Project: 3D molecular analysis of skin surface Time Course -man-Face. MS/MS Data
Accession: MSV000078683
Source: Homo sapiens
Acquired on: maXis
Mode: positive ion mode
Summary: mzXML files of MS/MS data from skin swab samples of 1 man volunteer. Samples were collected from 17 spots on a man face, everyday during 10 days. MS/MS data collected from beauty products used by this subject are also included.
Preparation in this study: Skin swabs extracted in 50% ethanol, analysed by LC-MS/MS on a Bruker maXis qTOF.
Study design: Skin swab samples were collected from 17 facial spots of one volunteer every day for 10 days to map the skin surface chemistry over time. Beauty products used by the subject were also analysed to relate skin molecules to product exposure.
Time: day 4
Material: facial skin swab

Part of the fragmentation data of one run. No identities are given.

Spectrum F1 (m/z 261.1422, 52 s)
strong (>30%): 242.138 261.142
medium (5-30%): 166.950 178.120 181.083 197.130 198.100 215.145 219.063 243.133

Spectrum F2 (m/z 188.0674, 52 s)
strong (>30%): 118.065 139.038 143.075 155.065 163.115 188.070
medium (5-30%): 143.113 152.953 164.945 170.058

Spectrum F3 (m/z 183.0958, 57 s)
strong (>30%): 95.046 97.968 98.972 103.057 115.965 140.955 141.957 143.964 160.977 161.973

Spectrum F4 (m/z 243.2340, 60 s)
strong (>30%): 103.077 132.107 142.079 155.102 163.118 187.092 201.191 206.202 209.078 223.141

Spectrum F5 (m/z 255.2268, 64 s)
strong (>30%): 153.125 159.096 169.861 177.115 197.025 219.211 220.219 226.032 237.216 253.159

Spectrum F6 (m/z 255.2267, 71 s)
strong (>30%): 97.061 103.075 123.121 139.115 153.133 173.143 180.086 219.208 237.220 238.221

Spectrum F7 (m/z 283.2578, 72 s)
strong (>30%): 93.069 119.050 163.146 203.107 223.088 225.221 227.080 243.238 247.237 265.246

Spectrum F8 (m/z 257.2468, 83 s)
strong (>30%): 121.105 143.111 151.066 163.151 195.217 199.150 219.209 229.212 237.221 255.130

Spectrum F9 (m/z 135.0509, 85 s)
strong (>30%): 115.969 135.048
medium (5-30%): 109.031

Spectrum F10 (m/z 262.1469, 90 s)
strong (>30%): 132.100 147.054 171.122 175.144 223.034 228.140 234.025 244.056 244.118 244.227

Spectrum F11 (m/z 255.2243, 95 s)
strong (>30%): 97.104 113.134 137.141 177.160 180.982 208.937 219.172 219.219 237.223 253.134

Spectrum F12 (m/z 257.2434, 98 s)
strong (>30%): 89.060 96.992 111.052 135.116 153.163 181.059 215.196 233.118 237.220 255.126

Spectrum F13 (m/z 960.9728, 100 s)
strong (>30%): 298.929 317.073 563.274 579.659 629.917 647.289 755.919 803.040 845.563 902.945

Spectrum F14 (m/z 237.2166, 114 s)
strong (>30%): 116.918 131.004 187.075 193.119 197.029 235.061

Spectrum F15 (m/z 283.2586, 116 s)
strong (>30%): 103.071 129.127 159.003 196.181 230.219 243.234 247.128 254.085 261.252 274.004

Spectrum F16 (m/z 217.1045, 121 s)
strong (>30%): 96.998 115.982 149.098 155.065 172.993 174.076 198.933 215.095 215.127 217.105

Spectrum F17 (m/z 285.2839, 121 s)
strong (>30%): 124.124 181.157 237.223 243.223 257.259 257.976 269.087 283.146 283.266 285.284

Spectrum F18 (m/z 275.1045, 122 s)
strong (>30%): 91.045 117.076 151.110 167.020 197.065 198.070 240.039 249.125 257.248 260.107

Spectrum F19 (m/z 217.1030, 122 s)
strong (>30%): 144.081 148.016 157.973 172.993 173.041 173.081 200.097 202.121 214.116

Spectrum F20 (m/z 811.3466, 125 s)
strong (>30%): 215.092 345.156 368.147 416.164 497.164 515.426 518.240 752.835 781.978 811.349

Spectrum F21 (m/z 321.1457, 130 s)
strong (>30%): 144.060 189.076 205.094 276.847 277.095 281.112 311.083 319.136 319.217 321.147

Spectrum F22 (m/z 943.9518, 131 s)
strong (>30%): 230.071 409.174 465.841 581.314 619.787 678.162 770.920 812.419 840.102 903.040

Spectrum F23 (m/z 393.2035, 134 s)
strong (>30%): 103.055 191.049 210.087 219.140 239.094 259.080 265.106 329.165 391.230 393.206

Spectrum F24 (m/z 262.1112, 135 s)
strong (>30%): 103.057 132.082 144.000 166.089 184.214 188.021 201.075 203.036 228.892 243.969

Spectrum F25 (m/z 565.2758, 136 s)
strong (>30%): 221.083 295.139 311.186 341.167 351.206 412.155 508.218 519.211 563.143 565.284

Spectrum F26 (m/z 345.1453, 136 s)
strong (>30%): 345.148
medium (5-30%): 121.105 153.074 185.083 246.043 311.147 322.208 326.178 327.215 328.182

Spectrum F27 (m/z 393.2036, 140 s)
strong (>30%): 125.057 219.207 227.203 239.097 259.112 303.173 345.193 355.137 390.191 393.199

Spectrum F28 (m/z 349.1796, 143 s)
strong (>30%): 136.162 185.077 201.115 205.095 283.159 307.120 330.130 347.136 347.167 347.238

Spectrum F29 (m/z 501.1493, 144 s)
strong (>30%): 199.099 257.133 284.120 398.158 407.196 437.238 469.250 472.160 499.203 499.258

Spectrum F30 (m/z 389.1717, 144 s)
strong (>30%): 155.023 177.104 183.108 216.880 220.745 269.165 319.189 367.180 371.234 387.268

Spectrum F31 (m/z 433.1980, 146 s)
strong (>30%): 415.271 433.203
medium (5-30%): 137.041 192.109 285.165 288.218 313.137 354.170 388.989 414.473

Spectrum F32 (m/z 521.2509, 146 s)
strong (>30%): 231.092 300.169 403.189 413.688 450.496 489.494 503.964 504.925 513.918 518.277

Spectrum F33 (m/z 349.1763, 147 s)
strong (>30%): 183.033 185.084 207.229 233.164 233.815 253.046 277.083 303.118 310.095 312.166

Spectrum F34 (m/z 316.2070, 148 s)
strong (>30%): 155.090 159.086 177.066 190.022 194.059 208.078 230.156 251.095 296.162 316.209

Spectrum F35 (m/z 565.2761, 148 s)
strong (>30%): 565.280
medium (5-30%): 237.080 285.986 312.159 322.133 341.116 345.238 429.334 501.189 563.131

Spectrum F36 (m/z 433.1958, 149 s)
strong (>30%): 121.028 146.936 183.947 354.856 376.221 401.290 402.814 415.654 417.860 423.690

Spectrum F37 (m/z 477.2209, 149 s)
strong (>30%): 170.090 184.077 209.099 235.089 264.096 307.106 403.130 461.180 472.195 475.201

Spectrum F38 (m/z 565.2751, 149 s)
strong (>30%): 565.276
medium (5-30%): 174.092 216.098 262.207 323.102 323.148 412.842 501.146 513.427 563.166

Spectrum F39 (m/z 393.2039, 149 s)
strong (>30%): 162.070 166.085 244.096 294.732 315.237 328.123 382.127 390.184 391.171 391.687

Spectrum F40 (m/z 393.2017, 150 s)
strong (>30%): 134.065 198.137 200.134 229.018 255.034 295.121 309.173 328.061 346.137 377.283

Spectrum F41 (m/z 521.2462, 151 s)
strong (>30%): 159.073 258.078 278.117 293.138 498.478 501.772 507.509 518.929 519.619 519.705

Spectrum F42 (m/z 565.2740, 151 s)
strong (>30%): 565.280
medium (5-30%): 122.841 265.103 304.196 308.090 397.669 416.076 433.198 434.218 537.768

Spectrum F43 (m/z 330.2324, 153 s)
strong (>30%): 98.974 118.064 119.046 136.074 192.110 197.130 213.163 228.197 269.100 303.114

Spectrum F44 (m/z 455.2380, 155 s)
strong (>30%): 239.088 424.247 452.203 453.674
medium (5-30%): 135.079 176.083 177.117 241.143 307.934 453.208

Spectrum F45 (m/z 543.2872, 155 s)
strong (>30%): 143.051 149.091 173.080 240.089 325.269 331.179 454.243 477.230 521.340 541.736

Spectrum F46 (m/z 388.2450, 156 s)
strong (>30%): 221.103 221.143 235.736 326.840 353.231 371.227 372.222 372.246 375.908 380.196

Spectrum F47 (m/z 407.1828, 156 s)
strong (>30%): 187.064 224.174 241.145 250.068 251.187 353.729 360.408 385.136 405.218 407.187

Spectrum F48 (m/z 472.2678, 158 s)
strong (>30%): 217.138 240.049 261.148 347.075 350.133 353.160 379.373 412.143 418.210 455.251

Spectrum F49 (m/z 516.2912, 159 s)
strong (>30%): 156.085 159.006 223.010 237.162 297.136 299.149 430.505 499.289 500.274 513.199

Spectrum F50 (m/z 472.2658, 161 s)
strong (>30%): 455.250 456.256
medium (5-30%): 133.088 155.070 161.999 236.133 313.152 415.804 455.126 466.861

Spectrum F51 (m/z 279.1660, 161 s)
strong (>30%): 103.055 120.079 121.100 165.091 167.095 171.091 173.004 225.108 231.109 241.219

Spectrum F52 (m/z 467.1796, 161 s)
strong (>30%): 165.089 226.101 240.994 331.691 336.172 350.156 374.120 465.241 467.186
medium (5-30%): 247.228

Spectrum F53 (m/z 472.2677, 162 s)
strong (>30%): 455.247 456.247
medium (5-30%): 133.083 145.115 200.097 215.142 248.040 283.052 459.278 472.271

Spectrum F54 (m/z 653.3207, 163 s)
strong (>30%): 126.063 225.177 339.218 371.219 383.167 390.133 478.204 595.300 640.925 650.372

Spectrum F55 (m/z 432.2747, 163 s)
strong (>30%): 415.254 416.256
medium (5-30%): 122.007 135.867 174.071 177.113 251.146 270.084 303.097 371.242

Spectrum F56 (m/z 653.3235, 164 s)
strong (>30%): 120.868 165.096 335.238 338.127 415.078 425.183 458.103 496.189 649.372 651.027

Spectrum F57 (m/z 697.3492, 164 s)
strong (>30%): 185.137 243.972 268.050 289.246 359.136 384.048 445.127 568.592 648.987 693.859

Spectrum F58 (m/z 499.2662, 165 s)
strong (>30%): 133.086 252.087 261.138 305.164 392.274 455.240 455.274 479.781 495.551 497.252

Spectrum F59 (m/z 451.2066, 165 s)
strong (>30%): 451.212
medium (5-30%): 132.100 230.125 233.079 239.088 259.100 278.157 335.183 393.210 407.244

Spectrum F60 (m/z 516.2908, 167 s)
strong (>30%): 499.275 500.279
medium (5-30%): 110.070 133.088 202.067 261.140 263.088 297.238 363.103 416.157

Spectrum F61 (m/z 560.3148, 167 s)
strong (>30%): 543.302
medium (5-30%): 158.113 167.076 204.121 257.108 269.110 285.084 293.121 544.311 557.218

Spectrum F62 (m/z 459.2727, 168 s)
strong (>30%): 133.093 177.111 221.138 222.140 239.085 273.062 277.129 433.032 447.191 459.276

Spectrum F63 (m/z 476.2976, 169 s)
strong (>30%): 459.277 460.286
medium (5-30%): 112.890 125.106 221.143 303.131 305.249 365.215 367.108 387.127

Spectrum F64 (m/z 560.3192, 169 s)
strong (>30%): 305.163 543.296
medium (5-30%): 209.072 253.064 376.066 421.656 470.160 502.896 522.231 558.227

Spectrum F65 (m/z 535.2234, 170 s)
strong (>30%): 179.061 233.091 295.166 305.148 364.853 365.200 477.227 491.760 492.241 533.118

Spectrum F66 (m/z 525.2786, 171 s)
strong (>30%): 181.051 522.261 523.261
medium (5-30%): 186.124 211.098 307.106 351.105 492.255 510.989 515.548

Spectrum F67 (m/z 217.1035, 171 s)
strong (>30%): 217.107
medium (5-30%): 92.129 111.044 129.055 131.926 153.027 155.065 176.969 199.093 201.092

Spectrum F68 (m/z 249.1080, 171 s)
strong (>30%): 116.063 159.068 161.063 170.063 171.081 177.030 189.092 220.111 228.086 231.132

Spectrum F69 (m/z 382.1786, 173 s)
strong (>30%): 115.113 133.088 159.068 173.054 186.080 205.094 294.189 302.124 370.720 371.188

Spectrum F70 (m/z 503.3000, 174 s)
strong (>30%): 95.085 133.084 177.111 203.064 210.115 375.151 376.993 462.470 485.254 500.202

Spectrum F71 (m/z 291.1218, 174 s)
strong (>30%): 291.126
medium (5-30%): 109.097 122.024 133.090 178.096 189.048 197.121 229.106 251.127 269.118

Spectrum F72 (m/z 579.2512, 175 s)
strong (>30%): 295.248 485.096 521.267 579.255
medium (5-30%): 238.085 250.030 281.129 310.098 355.171 522.254

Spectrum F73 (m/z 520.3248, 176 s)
strong (>30%): 503.301 504.314 520.332
medium (5-30%): 305.666 309.184 311.129 403.741 481.251 481.941 505.314

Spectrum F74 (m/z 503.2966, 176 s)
strong (>30%): 135.095 177.114 221.134 353.215 371.226 415.255 459.279 496.468 501.263 501.756

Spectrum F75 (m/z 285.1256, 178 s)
strong (>30%): 132.100 158.078 163.145 180.080 225.762 227.284 248.246 252.134 255.056 269.139

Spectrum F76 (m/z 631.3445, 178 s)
strong (>30%): 283.170 565.283 587.329 631.350
medium (5-30%): 221.137 268.904 373.089 552.242 628.284 629.028

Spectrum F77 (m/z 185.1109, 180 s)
strong (>30%): 95.091 105.063 110.932 114.853 125.982 126.987 140.119 141.958 170.116 183.106

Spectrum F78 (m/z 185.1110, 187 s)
strong (>30%): 185.114
medium (5-30%): 100.986 123.075 126.049 128.021 129.107 130.972 139.033 167.071 167.119

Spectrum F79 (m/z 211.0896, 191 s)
strong (>30%): 201.103 209.117 211.093
medium (5-30%): 134.100 135.116 140.143 175.152 177.056 191.181 204.092

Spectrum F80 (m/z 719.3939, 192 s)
strong (>30%): 99.049 137.089 155.073 287.155 481.266 517.710 571.265 711.377 715.433 717.354

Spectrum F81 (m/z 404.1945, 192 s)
strong (>30%): 173.083 195.133 197.110 208.096 210.111 272.146 308.093 394.241 401.192 402.200

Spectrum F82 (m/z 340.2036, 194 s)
strong (>30%): 126.016 145.103 193.087 199.125 207.911 221.097 250.153 310.929 322.190 338.170

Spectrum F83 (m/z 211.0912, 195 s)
strong (>30%): 211.092
medium (5-30%): 95.083 99.042 107.047 111.081 131.084 137.041 142.856 187.141 209.113

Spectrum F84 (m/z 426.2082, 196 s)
strong (>30%): 426.214
medium (5-30%): 415.229 423.197
weak (<5%): 208.098 239.152 246.133 263.150 285.172 318.165 389.203

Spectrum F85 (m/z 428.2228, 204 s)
strong (>30%): 219.122 426.211 426.715
medium (5-30%): 133.086 147.119 227.080 332.172 385.195 388.734 424.952

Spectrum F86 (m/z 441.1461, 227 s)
strong (>30%): 223.984 225.108 273.197 310.197 331.223 438.481 438.976 439.204 439.301 441.146

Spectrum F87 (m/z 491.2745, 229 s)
strong (>30%): 491.281
medium (5-30%): 165.099 175.063 270.205 279.197 437.263 477.286 486.562 488.922 489.750

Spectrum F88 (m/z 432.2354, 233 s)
strong (>30%): 114.125 155.102 160.139 211.132 284.124 318.169 418.930 429.902 430.222 432.241

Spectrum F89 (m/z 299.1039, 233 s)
strong (>30%): 95.085 105.069 141.092 165.130 173.070 191.096 257.248 263.159 297.142 297.237

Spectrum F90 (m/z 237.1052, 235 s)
strong (>30%): 235.130 237.108
medium (5-30%): 109.116 123.095 141.163 161.086 181.120 195.098 197.021 206.093

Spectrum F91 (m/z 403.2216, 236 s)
strong (>30%): 125.057 159.086 280.836 347.146 348.236 367.230 400.206 401.165 401.242 403.228

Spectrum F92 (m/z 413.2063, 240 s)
strong (>30%): 247.166 299.193 301.215 303.118 387.280 387.778 403.166 405.691 411.198 411.222

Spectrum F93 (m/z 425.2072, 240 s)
strong (>30%): 105.004 156.070 161.133 223.079 225.054 245.027 251.156 306.060 356.226 423.203

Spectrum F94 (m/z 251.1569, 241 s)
strong (>30%): 113.024 125.024 177.916 191.110 201.940 207.143 215.128 247.971 249.113 249.146

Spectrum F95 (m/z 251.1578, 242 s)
strong (>30%): 129.068 130.149 191.097 195.092 195.120 213.095 217.117 233.158 236.106 249.146

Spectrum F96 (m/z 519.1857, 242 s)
strong (>30%): 259.129 293.159 367.223 383.826 394.228 454.154 475.254 514.442 516.299 517.585

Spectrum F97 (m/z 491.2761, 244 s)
strong (>30%): 491.279
medium (5-30%): 229.108 265.140 317.165 389.712 434.438 460.714 475.256 484.759 488.263

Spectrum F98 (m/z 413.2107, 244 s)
strong (>30%): 382.703 413.215
medium (5-30%): 183.033 227.131 260.078 277.083 309.072 385.168 397.225 411.163

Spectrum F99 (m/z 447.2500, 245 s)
strong (>30%): 125.061 127.073 139.040 156.075 236.087 273.951 300.128 311.222 409.243 433.204

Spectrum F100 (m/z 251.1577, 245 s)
strong (>30%): 251.161
medium (5-30%): 127.057 149.098 152.108 193.087 197.023 209.136 214.174 235.143 249.149
